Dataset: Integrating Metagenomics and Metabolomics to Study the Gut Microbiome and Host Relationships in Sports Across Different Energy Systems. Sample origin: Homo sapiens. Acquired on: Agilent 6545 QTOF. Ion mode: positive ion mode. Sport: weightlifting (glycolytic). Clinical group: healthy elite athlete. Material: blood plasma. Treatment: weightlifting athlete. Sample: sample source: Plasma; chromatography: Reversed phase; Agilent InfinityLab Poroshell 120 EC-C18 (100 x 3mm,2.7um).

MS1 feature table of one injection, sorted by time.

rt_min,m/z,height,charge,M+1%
14.01,501.393,2.4e3,-,-
14.01,429.337,2.0e3,-,-
14.01,733.609,1.7e3,-,-
14.01,584.489,1.4e3,-,-
14.02,256.264,1.4e3,-,-
14.04,662.448,2.5e3,-,-
14.04,283.262,1.7e3,-,-
14.06,107.086,8.0e3,-,-
14.06,169.086,6.2e3,-,-
14.06,587.215,5.8e3,-,-
14.06,69.070,5.7e3,-,-
14.06,77.039,5.5e3,-,-
14.06,87.081,4.9e3,-,-
14.06,123.080,4.8e3,-,-
14.06,141.091,4.7e3,-,-
14.06,135.081,4.6e3,-,-
14.06,187.097,4.3e3,-,-
14.06,247.133,4.3e3,-,-
14.06,99.081,4.2e3,-,-
14.06,333.170,4.1e3,-,-
14.06,117.070,4.1e3,-,-
14.06,83.086,4.0e3,-,-
14.06,81.070,3.8e3,-,-
14.06,57.070,3.8e3,-,-
14.06,99.044,3.8e3,-,-
14.06,251.128,3.8e3,-,-
14.06,85.028,3.7e3,-,-
14.06,93.070,3.6e3,-,-
14.06,217.159,3.6e3,-,-
14.06,544.363,3.5e3,-,-
14.06,97.065,3.5e3,-,-
14.06,134.117,3.3e3,-,-
14.06,625.397,3.2e3,-,-
14.06,187.112,3.1e3,-,-
14.06,543.345,2.6e3,-,-
14.06,97.029,2.6e3,-,-
14.06,102.091,2.4e3,-,-
14.06,67.054,2.4e3,-,-
14.06,147.092,2.4e3,-,-
14.06,273.186,2.4e3,-,-
14.06,91.054,2.3e3,-,-
14.06,150.112,2.1e3,-,-
14.06,574.374,2.0e3,-,-
14.06,605.335,1.7e3,-,-
14.06,177.112,1.5e3,-,-
14.06,121.040,1.3e3,-,-
14.06,585.375,1.2e3,-,-
14.07,194.118,4.6e3,-,-
14.07,57.034,3.5e3,-,-
14.07,120.057,3.5e3,-,-
14.07,255.175,3.3e3,-,-
14.07,103.039,3.2e3,-,-
14.07,98.972,1.9e3,-,-
14.07,137.096,1.8e3,-,-
14.07,165.091,1.6e3,-,-
14.09,746.569,3.5e3,-,-
14.09,141.114,2.2e3,-,-
14.09,520.338,1.4e3,-,-
14.11,618.422,2.6e3,-,-
14.11,71.086,1.2e3,-,-
14.11,410.348,1.2e3,-,-
14.12,449.363,4.7e3,1,36
14.12,431.352,2.6e3,-,-
14.12,115.964,2.1e3,-,-
14.12,718.568,1.8e3,-,-
14.12,298.365,1.6e3,-,-
14.12,163.148,1.5e3,-,-
14.12,718.593,1.4e3,-,-
14.12,902.485,1.2e3,-,-
14.14,281.248,7.0e3,-,-
14.14,489.356,5.2e3,-,-
14.14,702.538,3.8e3,-,-
14.14,620.496,1.9e3,-,-
14.14,577.408,1.2e3,-,-
14.14,163.112,1.2e3,-,-
14.16,948.470,1.2e3,-,-
14.17,344.263,4.8e3,-,-
14.17,251.047,3.3e3,-,-
14.17,574.396,2.0e3,-,-
14.17,811.558,2.0e3,-,-
14.17,861.502,1.9e3,-,-
14.17,74.938,1.6e3,-,-
14.17,177.113,1.5e3,-,-
14.17,944.471,1.2e3,-,-
14.19,465.357,7.1e3,1,23
14.19,121.065,5.8e3,-,-
14.19,281.154,4.8e3,-,-
14.19,658.511,4.8e3,1,52
14.19,678.508,1.4e3,-,-
14.21,225.043,7.9e3,-,-
14.21,374.304,7.1e3,1,34
14.21,445.120,6.7e3,1,45
14.21,355.070,4.3e3,-,-
14.21,149.045,4.1e3,-,-
14.21,207.032,3.5e3,-,-
14.21,282.051,3.5e3,-,-
14.21,425.363,3.1e3,-,-
14.21,485.351,2.8e3,-,-
14.21,575.394,1.9e3,-,-
14.21,815.631,1.8e3,-,-
